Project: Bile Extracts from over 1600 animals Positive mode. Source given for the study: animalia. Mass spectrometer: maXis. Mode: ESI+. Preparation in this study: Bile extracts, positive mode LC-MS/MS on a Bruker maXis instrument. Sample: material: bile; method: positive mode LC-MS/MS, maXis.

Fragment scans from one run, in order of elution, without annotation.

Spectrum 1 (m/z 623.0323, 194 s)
{540.0067, 100}  {623.0321, 89}  {477.9879, 41}  {558.0156, 36}  {475.9911, 26}  {393.9697, 24}
{455.9879, 23}  {413.9715, 15}  {331.9571, 12}  {541.0062, 12}  {415.9703, 11}  {351.9627, 9}
{373.9591, 6}  {290.9290, 6}  {289.9448, 6}  {457.9808, 6}  {478.9772, 6}  {287.9466, 6}
{395.9695, 5}  {125.9944, 5}  {291.9421, 5}  {411.9825, 5}

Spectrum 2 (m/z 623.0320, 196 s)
{540.0072, 100}  {623.0309, 94}  {477.9876, 39}  {558.0187, 36}  {393.9673, 31}  {475.9932, 30}
{413.9733, 20}  {455.9880, 20}  {415.9751, 17}  {331.9504, 13}  {351.9594, 10}  {541.0139, 10}
{457.9809, 9}  {289.9443, 8}  {539.9106, 7}  {395.9658, 7}  {291.9392, 6}  {353.9564, 6}
{287.9472, 5}  {125.9954, 5}  {329.9607, 5}  {411.9786, 5}

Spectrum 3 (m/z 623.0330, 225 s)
{540.0059, 100}  {623.0292, 88}  {477.9886, 45}  {558.0139, 33}  {455.9900, 27}  {393.9688, 25}
{475.9952, 25}  {331.9523, 18}  {413.9764, 18}  {415.9719, 16}  {541.0107, 14}  {351.9619, 10}
{457.9818, 8}  {289.9394, 8}  {478.9908, 7}  {373.9611, 6}  {353.9565, 6}  {352.9433, 6}
{125.9942, 6}  {391.9697, 5}  {204.9765, 5}  {287.9520, 5}

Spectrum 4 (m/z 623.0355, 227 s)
{540.0043, 100}  {623.0321, 84}  {477.9873, 36}  {558.0126, 36}  {393.9725, 26}  {475.9909, 24}
{455.9878, 21}  {413.9704, 14}  {541.0071, 13}  {415.9742, 13}  {331.9550, 13}  {351.9588, 11}
{289.9463, 10}  {457.9815, 6}  {559.0248, 6}  {353.9530, 5}  {373.9620, 5}  {352.9413, 5}
{333.9517, 5}  {204.9726, 5}  {329.9627, 5}  {287.9496, 5}

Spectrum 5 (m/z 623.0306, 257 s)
{540.0070, 100}  {623.0312, 90}  {477.9896, 46}  {558.0177, 29}  {393.9723, 28}  {455.9859, 26}
{475.9948, 25}  {415.9720, 17}  {541.0087, 15}  {331.9575, 14}  {413.9782, 13}  {351.9586, 10}
{289.9429, 10}  {457.9826, 9}  {478.9871, 7}  {395.9626, 7}  {291.9401, 6}  {269.9376, 6}
{287.9474, 5}  {329.9627, 5}  {373.9703, 5}  {391.9745, 5}

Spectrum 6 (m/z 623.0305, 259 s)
{623.0325, 100}  {540.0054, 97}  {477.9901, 47}  {558.0140, 33}  {475.9923, 28}  {393.9724, 28}
{455.9906, 24}  {413.9784, 22}  {415.9759, 21}  {331.9557, 16}  {541.0080, 13}  {289.9493, 11}
{351.9613, 11}  {291.9437, 8}  {457.9882, 8}  {478.9901, 7}  {559.0266, 7}  {539.8939, 6}
{333.9524, 6}  {269.9402, 5}  {352.9456, 5}  {353.9528, 5}

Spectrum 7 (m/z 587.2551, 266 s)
{587.2560, 100}  {569.2531, 7}  {491.3305, 7}  {570.2544, 4}  {551.2448, 4}  {491.2520, 3}
{570.2210, 3}  {571.2418, 2}  {413.2355, 2}  {533.2411, 2}  {462.2667, 2}  {529.2112, 2}
{569.1946, 2}  {557.2257, 2}  {473.3165, 2}  {511.1920, 2}  {425.8557, 1}  {474.7593, 1}
{529.1459, 1}  {232.1833, 1}  {395.2256, 1}  {143.0731, 1}

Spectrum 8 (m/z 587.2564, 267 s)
{587.2562, 100}  {569.2518, 11}  {569.2043, 7}  {491.3221, 5}  {539.2396, 5}  {557.2123, 4}
{551.2325, 4}  {507.2981, 4}  {449.2503, 4}  {278.9953, 4}  {466.3625, 4}  {389.1658, 3}
{557.9961, 3}  {261.1164, 3}  {395.0760, 3}  {471.2672, 3}  {340.1410, 3}  {351.9730, 3}
{552.2343, 3}

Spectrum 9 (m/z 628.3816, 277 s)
{538.2537, 100}  {146.0945, 93}  {484.3534, 29}  {609.3698, 25}  {556.2544, 23}  {502.3630, 22}
{539.2594, 21}  {610.3703, 15}  {485.3453, 12}  {520.2431, 9}  {464.2833, 7}  {536.2416, 7}
{147.0967, 7}  {579.2556, 7}  {539.1705, 6}  {502.2989, 6}  {540.2259, 6}  {503.3291, 6}
{611.3546, 6}  {486.2638, 5}  {269.0873, 5}  {503.2526, 5}

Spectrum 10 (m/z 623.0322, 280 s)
{623.0319, 100}  {540.0060, 97}  {477.9879, 42}  {558.0164, 34}  {475.9935, 25}  {393.9703, 23}
{455.9865, 19}  {413.9771, 17}  {415.9720, 16}  {331.9538, 12}  {541.0085, 11}  {351.9602, 10}
{289.9448, 7}  {287.9462, 6}  {457.9872, 6}  {373.9641, 6}  {291.9383, 5}  {353.9491, 5}
{395.9641, 5}  {329.9587, 5}  {311.9448, 5}  {269.9382, 5}

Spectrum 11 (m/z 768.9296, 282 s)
{464.2806, 100}  {465.2849, 37}  {522.2879, 35}  {504.2740, 15}  {502.2321, 13}  {486.2555, 11}
{482.2834, 10}  {466.2741, 9}  {544.2647, 7}  {523.2983, 6}  {500.3081, 5}  {208.0629, 5}
{504.2223, 5}  {520.2457, 5}  {201.1572, 4}  {503.2304, 4}  {302.1457, 4}  {339.2690, 3}
{354.1734, 3}  {482.2134, 3}  {502.1855, 3}  {321.2600, 3}

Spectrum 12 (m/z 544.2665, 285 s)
{544.2702, 100}  {526.2605, 10}  {208.0689, 5}  {527.2789, 5}  {276.1292, 5}  {527.2351, 5}
{115.0587, 4}  {526.2149, 4}  {542.1893, 4}  {541.2674, 4}  {225.1763, 4}  {524.2441, 4}
{119.0580, 3}  {518.2044, 3}  {480.0578, 3}  {502.2413, 3}  {528.2419, 3}  {157.0601, 3}
{541.2290, 3}

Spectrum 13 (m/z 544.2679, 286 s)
{544.2629, 100}  {526.2118, 10}  {542.2549, 7}  {527.2612, 7}  {528.2697, 4}  {542.2017, 4}
{520.2316, 3}  {177.1711, 3}  {526.2664, 3}  {131.0826, 3}

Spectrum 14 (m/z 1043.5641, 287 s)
{544.2638, 100}  {464.2809, 56}  {522.2820, 48}  {545.2735, 39}  {523.2894, 27}  {544.2109, 22}
{504.2790, 17}  {1043.5704, 14}  {465.2863, 14}  {482.2925, 13}  {542.2474, 12}  {1023.6003, 10}
{464.2248, 9}  {500.3062, 9}  {1022.5914, 9}  {546.2751, 8}  {526.2570, 8}  {336.3526, 7}
{505.2870, 7}  {482.1717, 6}  {987.5229, 6}  {524.2861, 6}

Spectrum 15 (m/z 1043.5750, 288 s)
{544.2676, 100}  {545.2717, 32}  {522.2820, 20}  {464.2870, 14}  {545.1912, 11}  {504.2382, 10}
{504.2851, 9}  {538.2533, 8}  {546.2762, 8}  {544.1683, 7}  {546.2437, 6}  {465.2586, 6}
{967.4818, 6}  {505.2755, 5}  {483.2364, 5}  {728.2979, 5}  {287.1448, 4}  {544.0482, 4}

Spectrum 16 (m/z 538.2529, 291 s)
{538.2504, 100}  {520.2404, 33}  {521.2379, 14}  {250.1023, 10}  {379.3041, 9}  {504.3302, 8}
{177.1112, 6}  {203.1481, 6}  {159.0119, 6}  {135.1243, 5}  {504.2974, 5}  {255.2032, 5}
{244.1423, 5}  {209.0830, 5}  {215.0888, 5}

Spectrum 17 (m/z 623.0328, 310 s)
{623.0337, 100}  {540.0055, 94}  {477.9898, 53}  {558.0211, 33}  {475.9883, 24}  {393.9715, 23}
{455.9885, 23}  {413.9747, 19}  {415.9676, 18}  {331.9554, 15}  {541.0131, 12}  {457.9903, 8}
{351.9611, 8}  {289.9439, 8}  {291.9406, 7}  {476.9988, 7}  {290.9289, 6}  {353.9543, 6}
{287.9537, 6}  {478.9657, 5}  {204.9779, 5}  {329.9517, 5}

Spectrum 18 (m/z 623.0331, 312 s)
{540.0063, 100}  {623.0318, 82}  {558.0208, 33}  {477.9883, 29}  {393.9721, 24}  {475.9943, 21}
{455.9810, 21}  {413.9749, 14}  {541.0106, 13}  {415.9728, 13}  {331.9580, 12}  {351.9616, 9}
{457.9848, 8}  {373.9579, 7}  {289.9452, 6}  {353.9507, 6}  {274.9348, 6}  {287.9528, 6}
{311.9431, 5}  {478.9958, 5}  {349.9702, 5}  {333.9468, 5}

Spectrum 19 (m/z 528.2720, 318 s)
{528.2679, 100}  {108.0915, 3}  {211.0553, 2}  {223.0877, 2}

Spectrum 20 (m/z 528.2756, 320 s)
{528.2744, 100}  {201.0820, 5}  {216.1753, 4}  {267.0043, 4}  {215.0614, 4}  {477.8384, 4}
{331.2238, 4}

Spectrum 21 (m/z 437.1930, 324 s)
{437.1926, 100}  {129.1026, 6}  {420.3220, 6}  {334.2070, 6}  {132.1082, 6}  {290.2989, 6}
{233.0474, 5}  {190.9918, 5}  {175.1197, 5}  {247.0872, 5}  {275.2039, 5}  {192.1929, 5}

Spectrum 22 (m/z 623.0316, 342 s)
{540.0057, 100}  {623.0325, 74}  {477.9908, 36}  {393.9706, 32}  {558.0161, 28}  {455.9852, 25}
{475.9946, 25}  {413.9767, 20}  {331.9597, 14}  {415.9722, 14}  {351.9607, 13}  {541.0105, 11}
{289.9425, 9}  {287.9529, 8}  {457.9747, 6}  {478.9907, 6}  {125.9949, 6}  {352.9482, 5}
{333.9536, 5}  {290.9336, 5}  {291.9373, 5}  {373.9557, 5}

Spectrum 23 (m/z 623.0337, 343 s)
{623.0328, 100}  {540.0085, 99}  {477.9880, 58}  {558.0152, 40}  {393.9715, 31}  {475.9940, 28}
{455.9902, 27}  {415.9753, 21}  {413.9781, 19}  {541.0040, 15}  {331.9594, 13}  {351.9588, 13}
{290.9281, 10}  {457.9860, 8}  {287.9445, 7}  {478.9848, 7}  {395.9707, 7}  {559.0325, 7}
{333.9467, 6}  {353.9552, 6}  {373.9671, 6}  {493.9914, 6}

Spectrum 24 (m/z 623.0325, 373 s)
{540.0057, 100}  {623.0341, 82}  {477.9887, 33}  {558.0178, 32}  {475.9922, 22}  {393.9747, 20}
{415.9698, 16}  {455.9898, 16}  {351.9620, 16}  {413.9802, 16}  {331.9514, 14}  {353.9524, 9}
{541.0095, 9}  {269.9330, 7}  {373.9694, 6}  {349.9643, 6}  {289.9438, 6}  {329.9586, 6}
{395.9716, 5}  {290.9232, 5}  {391.9716, 4}  {478.9857, 4}

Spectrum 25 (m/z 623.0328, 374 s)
{540.0059, 100}  {623.0292, 63}  {477.9900, 40}  {558.0173, 33}  {393.9698, 24}  {413.9799, 23}
{455.9839, 21}  {475.9935, 19}  {331.9574, 13}  {415.9723, 13}  {289.9462, 12}  {351.9564, 11}
{457.9766, 9}  {287.9458, 9}  {353.9572, 8}  {291.9424, 7}  {395.9684, 7}  {290.9301, 6}
{540.9961, 6}  {125.9972, 5}  {478.9992, 5}  {311.9456, 5}

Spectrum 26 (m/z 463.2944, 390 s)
{337.1653, 100}  {140.0707, 38}  {172.9508, 32}  {184.0719, 32}  {215.8741, 31}  {293.1672, 31}
{221.9588, 31}  {182.9877, 30}

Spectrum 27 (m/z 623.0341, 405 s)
{540.0037, 100}  {623.0344, 79}  {477.9879, 44}  {558.0147, 30}  {393.9688, 30}  {475.9951, 30}
{455.9811, 26}  {415.9714, 25}  {413.9744, 20}  {331.9503, 15}  {457.9822, 14}  {351.9578, 13}
{289.9512, 10}  {411.9759, 10}  {478.9850, 9}  {541.0042, 9}  {353.9482, 6}  {309.9546, 6}
{269.9318, 6}  {352.9445, 6}  {291.9347, 6}  {287.9509, 6}

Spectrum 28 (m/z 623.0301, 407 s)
{540.0088, 100}  {623.0314, 73}  {477.9905, 38}  {558.0143, 32}  {475.9909, 24}  {393.9717, 22}
{455.9876, 22}  {413.9793, 18}  {415.9748, 16}  {331.9509, 11}  {541.0022, 11}  {539.9300, 10}
{289.9431, 9}  {287.9504, 9}  {204.9770, 8}  {351.9608, 7}  {395.9719, 7}  {457.9753, 7}
{333.9470, 6}  {269.9418, 6}  {329.9532, 6}  {478.9828, 6}

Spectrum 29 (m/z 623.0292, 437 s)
{623.0333, 100}  {540.0051, 96}  {477.9904, 47}  {558.0187, 46}  {393.9706, 44}  {455.9865, 31}
{475.9962, 26}  {413.9756, 25}  {415.9733, 25}  {331.9543, 24}  {541.0025, 18}  {351.9618, 15}
{457.9821, 12}  {289.9443, 10}  {287.9340, 9}  {478.9930, 8}  {477.0004, 7}  {247.9329, 7}
{311.9436, 7}  {559.0236, 7}  {248.9755, 7}  {352.9473, 7}

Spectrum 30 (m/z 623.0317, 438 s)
{540.0063, 100}  {623.0331, 87}  {477.9852, 37}  {393.9691, 30}  {558.0173, 30}  {415.9684, 30}
{455.9907, 29}  {475.9888, 23}  {331.9563, 22}  {413.9795, 17}  {541.0013, 17}  {351.9596, 11}
{395.9664, 11}  {289.9442, 10}  {373.9625, 8}  {457.9814, 8}  {291.9319, 8}  {349.9605, 7}
{287.9500, 7}  {416.9685, 7}  {414.9618, 7}  {269.9393, 6}

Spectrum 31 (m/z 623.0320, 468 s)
{540.0048, 100}  {623.0296, 84}  {477.9863, 42}  {558.0165, 40}  {393.9703, 28}  {455.9867, 25}
{475.9912, 20}  {415.9751, 19}  {541.0154, 19}  {331.9543, 19}  {413.9767, 15}  {540.9703, 10}
{353.9547, 10}  {351.9578, 9}  {457.9857, 9}  {411.9839, 8}  {291.9412, 7}  {287.9531, 6}
{373.9699, 6}  {290.9194, 6}  {125.9901, 6}  {393.9200, 6}

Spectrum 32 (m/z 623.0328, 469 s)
{540.0059, 100}  {623.0336, 82}  {558.0160, 44}  {477.9921, 43}  {475.9957, 27}  {393.9741, 24}
{455.9874, 20}  {331.9593, 18}  {415.9686, 16}  {351.9594, 16}  {413.9604, 13}  {125.9923, 9}
{541.0121, 9}  {289.9347, 9}  {287.9472, 9}  {290.9312, 8}  {291.9432, 8}  {373.9577, 7}
{333.9474, 7}  {353.9565, 6}  {559.0142, 6}  {457.9755, 6}

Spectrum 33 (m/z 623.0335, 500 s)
{540.0087, 100}  {623.0330, 91}  {477.9883, 42}  {558.0076, 31}  {475.9960, 28}  {393.9722, 26}
{331.9587, 19}  {455.9887, 19}  {457.9860, 15}  {413.9818, 15}  {289.9385, 13}  {415.9738, 13}
{541.0080, 11}  {351.9547, 9}  {291.9429, 9}  {290.9246, 8}  {393.9112, 8}  {245.9375, 8}
{125.9972, 7}  {478.9725, 7}  {477.9178, 7}  {539.8843, 7}

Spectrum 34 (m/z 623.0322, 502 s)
{540.0073, 100}  {623.0320, 94}  {477.9926, 51}  {558.0175, 33}  {393.9711, 29}  {475.9930, 27}
{455.9917, 24}  {413.9755, 21}  {415.9772, 18}  {541.0074, 18}  {351.9604, 16}  {331.9544, 15}
{289.9449, 14}  {414.9586, 11}  {333.9461, 11}  {395.9720, 10}  {353.9436, 9}  {168.0024, 9}
{292.9354, 8}  {331.9013, 8}  {495.9933, 8}  {274.9329, 8}

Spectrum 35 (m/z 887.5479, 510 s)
{283.0170, 100}  {184.0782, 19}  {606.5449, 11}  {284.0222, 10}  {605.5371, 10}  {703.5635, 9}
{282.9056, 7}  {623.3357, 7}  {627.5159, 7}  {305.9931, 6}  {120.0832, 6}  {184.8948, 6}
{264.0195, 6}  {605.4836, 6}  {147.1169, 5}  {345.1947, 5}  {607.3507, 5}  {285.0428, 5}

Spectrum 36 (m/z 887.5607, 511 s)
{283.0171, 100}  {184.0757, 33}  {887.5632, 15}  {282.9734, 13}  {605.5541, 10}  {283.9979, 8}
{627.5332, 8}  {146.9831, 7}  {605.5092, 7}  {305.9715, 7}  {606.5630, 6}  {285.2214, 6}
{821.6253, 6}  {603.2714, 6}  {97.1110, 6}  {184.0374, 5}  {884.5179, 5}  {324.9563, 5}
{177.1096, 5}  {301.0153, 5}  {296.9118, 5}  {304.9905, 5}

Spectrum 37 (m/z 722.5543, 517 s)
{184.0758, 100}  {722.5482, 88}  {185.0777, 15}  {184.0382, 12}  {136.0115, 5}  {144.0569, 4}
{378.8239, 4}

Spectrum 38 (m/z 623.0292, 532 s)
{540.0037, 100}  {623.0264, 80}  {477.9890, 33}  {475.9936, 30}  {558.0131, 27}  {393.9659, 24}
{455.9863, 20}  {413.9745, 17}  {415.9707, 15}  {331.9404, 13}  {125.9949, 12}  {541.0031, 10}
{351.9584, 9}  {269.9340, 8}  {395.9688, 8}  {329.9547, 7}  {287.9569, 7}  {184.8898, 7}
{274.9265, 6}  {289.9223, 6}  {311.9383, 6}  {204.9764, 6}

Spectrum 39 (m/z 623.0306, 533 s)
{540.0042, 100}  {623.0362, 83}  {477.9893, 40}  {558.0146, 34}  {475.9916, 31}  {393.9668, 25}
{415.9741, 22}  {455.9837, 16}  {331.9595, 13}  {125.9946, 13}  {290.9240, 12}  {351.9651, 11}
{540.9982, 10}  {331.9326, 9}  {478.9840, 9}  {413.9625, 9}  {168.0031, 9}  {311.9450, 8}
{309.9471, 8}  {413.9878, 8}  {395.9615, 8}  {414.9654, 7}

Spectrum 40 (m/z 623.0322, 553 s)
{540.0030, 100}  {623.0352, 72}  {455.9783, 33}  {393.9666, 32}  {477.9865, 31}  {475.9836, 28}
{558.0284, 23}  {413.9778, 20}  {415.9684, 19}  {331.9517, 14}  {352.9452, 13}  {414.9870, 13}
{541.0110, 13}  {226.9627, 12}  {559.0296, 12}  {353.9514, 11}  {289.9450, 10}  {125.9952, 10}
{435.9649, 10}  {457.9867, 10}  {309.9532, 9}  {216.9272, 9}

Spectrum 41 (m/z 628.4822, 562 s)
{560.5023, 100}  {561.4946, 50}  {562.5011, 13}  {226.9540, 11}  {560.3997, 11}  {158.9669, 9}
{218.9151, 6}  {341.3552, 6}  {214.9974, 5}  {125.0560, 5}  {132.9937, 5}  {378.9356, 5}
{211.0907, 5}  {237.0142, 5}

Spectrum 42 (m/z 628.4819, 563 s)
{560.4985, 100}  {561.4992, 36}  {560.4352, 18}  {226.9471, 10}  {562.4930, 7}  {256.9561, 6}
{294.9348, 6}  {158.9657, 5}

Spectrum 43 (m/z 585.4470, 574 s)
{585.4508, 100}  {216.9274, 16}  {529.3953, 13}  {226.9494, 11}  {529.3560, 10}  {158.9560, 7}
{583.5880, 6}  {582.2726, 6}  {315.0205, 5}  {252.8728, 5}  {251.0214, 5}  {530.4091, 5}
{530.3358, 4}  {256.9127, 4}  {304.2307, 4}  {238.0148, 4}  {582.5978, 4}  {204.9667, 4}
{372.9100, 4}  {221.1124, 4}

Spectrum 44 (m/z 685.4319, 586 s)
{685.4327, 100}

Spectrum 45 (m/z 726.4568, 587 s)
{685.4315, 100}  {686.4380, 47}  {687.4426, 12}  {726.4576, 2}  {703.4460, 2}  {688.4479, 1}

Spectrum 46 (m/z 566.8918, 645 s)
{158.9690, 100}  {226.9532, 93}  {310.3073, 14}  {156.9889, 11}  {216.8875, 7}  {120.0045, 6}
{162.0534, 6}  {294.9438, 6}  {361.0067, 6}  {161.0208, 6}  {220.9446, 6}  {104.9996, 6}
{262.8847, 6}  {284.3048, 6}

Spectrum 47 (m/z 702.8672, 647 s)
{226.9524, 100}  {158.9651, 39}  {294.9373, 11}  {200.9524, 10}  {226.8908, 8}  {243.9390, 7}
{280.9982, 6}  {355.8793, 6}  {238.9209, 5}  {298.9852, 5}  {430.9082, 5}

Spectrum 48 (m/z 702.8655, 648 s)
{226.9555, 100}  {158.9700, 38}  {294.9339, 18}  {365.0180, 9}  {362.9290, 7}  {158.9495, 7}
{162.0522, 7}  {227.9364, 6}  {297.8671, 5}  {700.9319, 5}

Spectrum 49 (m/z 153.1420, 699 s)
{153.1413, 100}  {96.0832, 14}  {111.0997, 9}  {125.1124, 6}  {136.0716, 6}

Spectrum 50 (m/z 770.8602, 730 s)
{226.9536, 100}  {158.9661, 29}  {294.9372, 15}  {362.9242, 14}  {227.9561, 8}  {430.9068, 8}
{184.0809, 6}  {228.9610, 4}  {216.9271, 4}  {362.8692, 3}  {352.8994, 3}  {243.9410, 3}
{200.9548, 2}  {216.8688, 2}  {295.8963, 2}  {343.1472, 2}  {296.9388, 2}  {629.5354, 2}

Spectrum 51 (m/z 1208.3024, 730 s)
{1208.3068, 100}  {226.9516, 29}  {430.9216, 13}  {158.9669, 10}  {294.9419, 8}  {362.9061, 7}
{447.8917, 7}  {634.8654, 6}  {226.9121, 5}  {336.9289, 5}  {498.8864, 5}  {200.9524, 5}
{566.8837, 5}  {225.0470, 4}  {270.9908, 3}  {728.7753, 3}  {227.9612, 3}  {270.9603, 3}
{219.9346, 3}  {932.7104, 3}  {847.2931, 3}  {616.8337, 3}

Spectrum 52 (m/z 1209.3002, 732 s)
{1209.3000, 100}  {1207.2972, 67}  {226.9534, 30}  {430.9170, 13}  {158.9659, 10}  {362.9289, 9}
{498.9002, 6}  {1207.0909, 6}  {1207.0078, 4}  {430.8773, 3}  {566.8737, 3}  {566.9107, 3}
{227.9632, 3}  {464.9098, 3}  {634.8732, 2}  {619.2702, 2}  {702.8402, 2}  {1042.8146, 2}
{598.8040, 2}  {598.8586, 2}  {734.8235, 2}  {362.8900, 2}

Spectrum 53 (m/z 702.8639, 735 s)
{226.9519, 100}  {158.9668, 22}  {362.9240, 13}  {294.9376, 4}  {430.9149, 4}  {227.9521, 3}
{184.0723, 3}  {228.9560, 2}  {294.9039, 1}  {291.8954, 1}  {430.8696, 1}  {431.9052, 1}

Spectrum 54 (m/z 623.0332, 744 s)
{540.0056, 100}  {623.0319, 95}  {558.0190, 46}  {477.9929, 44}  {475.9960, 26}  {455.9872, 24}
{393.9684, 20}  {413.9705, 20}  {415.9766, 19}  {541.0080, 18}  {289.9378, 15}  {331.9513, 14}
{287.9477, 12}  {373.9609, 11}  {351.9564, 10}  {353.9468, 9}  {539.8898, 9}  {248.9103, 8}
{542.0175, 8}  {457.9734, 8}  {478.9850, 8}  {415.9379, 7}

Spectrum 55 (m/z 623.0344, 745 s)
{540.0065, 100}  {623.0293, 73}  {477.9874, 37}  {558.0161, 30}  {475.9980, 25}  {393.9712, 25}
{413.9824, 21}  {455.9822, 20}  {331.9561, 19}  {415.9734, 14}  {541.0104, 11}  {351.9630, 10}
{289.9471, 10}  {457.9912, 9}  {269.9386, 7}  {125.9950, 7}  {329.9532, 7}  {373.9606, 7}
{478.9826, 6}  {291.9305, 6}  {352.9468, 5}  {333.9509, 5}

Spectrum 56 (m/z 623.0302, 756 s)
{540.0056, 100}  {623.0319, 91}  {477.9916, 39}  {558.0145, 30}  {475.9922, 28}  {393.9731, 27}
{455.9830, 21}  {413.9771, 18}  {331.9545, 17}  {415.9707, 15}  {289.9432, 12}  {351.9591, 12}
{541.0165, 11}  {125.9954, 9}  {457.9860, 8}  {395.9745, 7}  {353.9558, 6}  {247.9360, 6}
{274.9346, 5}  {373.9643, 5}  {290.9287, 5}  {559.0146, 5}

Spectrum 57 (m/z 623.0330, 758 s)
{540.0044, 100}  {623.0294, 90}  {477.9901, 44}  {558.0165, 36}  {393.9723, 29}  {475.9929, 25}
{413.9767, 19}  {455.9910, 18}  {331.9529, 16}  {351.9576, 15}  {415.9714, 15}  {541.0089, 10}
{457.9785, 10}  {478.9873, 8}  {353.9575, 7}  {289.9419, 7}  {329.9599, 7}  {395.9687, 7}
{287.9464, 6}  {290.9322, 6}  {245.9366, 5}  {269.9333, 4}

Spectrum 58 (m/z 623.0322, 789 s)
{540.0057, 100}  {623.0327, 84}  {477.9908, 44}  {558.0168, 29}  {475.9935, 23}  {455.9866, 21}
{393.9692, 20}  {413.9749, 16}  {415.9727, 15}  {331.9549, 13}  {351.9626, 12}  {541.0110, 11}
{287.9467, 8}  {457.9838, 7}  {269.9372, 7}  {289.9416, 6}  {291.9388, 5}  {395.9679, 5}
{353.9516, 5}  {559.0223, 5}  {373.9556, 4}  {349.9648, 4}

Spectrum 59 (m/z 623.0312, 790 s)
{540.0057, 100}  {623.0342, 96}  {477.9900, 44}  {558.0147, 33}  {393.9700, 24}  {455.9863, 21}
{475.9900, 17}  {541.0054, 15}  {413.9751, 14}  {331.9551, 13}  {415.9723, 12}  {351.9633, 10}
{289.9423, 8}  {269.9347, 7}  {457.9866, 7}  {291.9410, 6}  {287.9439, 6}  {395.9685, 5}
{353.9496, 5}  {290.9286, 5}  {311.9449, 5}  {125.9934, 4}

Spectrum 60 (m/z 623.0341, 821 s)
{540.0078, 100}  {623.0321, 88}  {558.0189, 38}  {477.9909, 38}  {475.9932, 30}  {393.9704, 26}
{455.9880, 21}  {415.9743, 15}  {331.9553, 13}  {413.9721, 13}  {541.0073, 12}  {351.9580, 10}
{289.9440, 8}  {457.9815, 7}  {287.9508, 7}  {353.9565, 7}  {269.9346, 5}  {395.9653, 5}
{478.9851, 5}  {373.9657, 5}  {559.0280, 5}  {311.9478, 5}

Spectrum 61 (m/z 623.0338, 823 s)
{540.0059, 100}  {623.0312, 88}  {477.9880, 44}  {558.0178, 39}  {393.9708, 27}  {475.9903, 23}
{455.9869, 21}  {415.9696, 16}  {413.9743, 16}  {541.0093, 14}  {331.9520, 11}  {351.9597, 9}
{457.9872, 8}  {329.9608, 8}  {395.9664, 7}  {289.9445, 7}  {269.9373, 6}  {291.9450, 5}
{373.9653, 5}  {287.9465, 5}  {478.9907, 5}  {311.9490, 5}
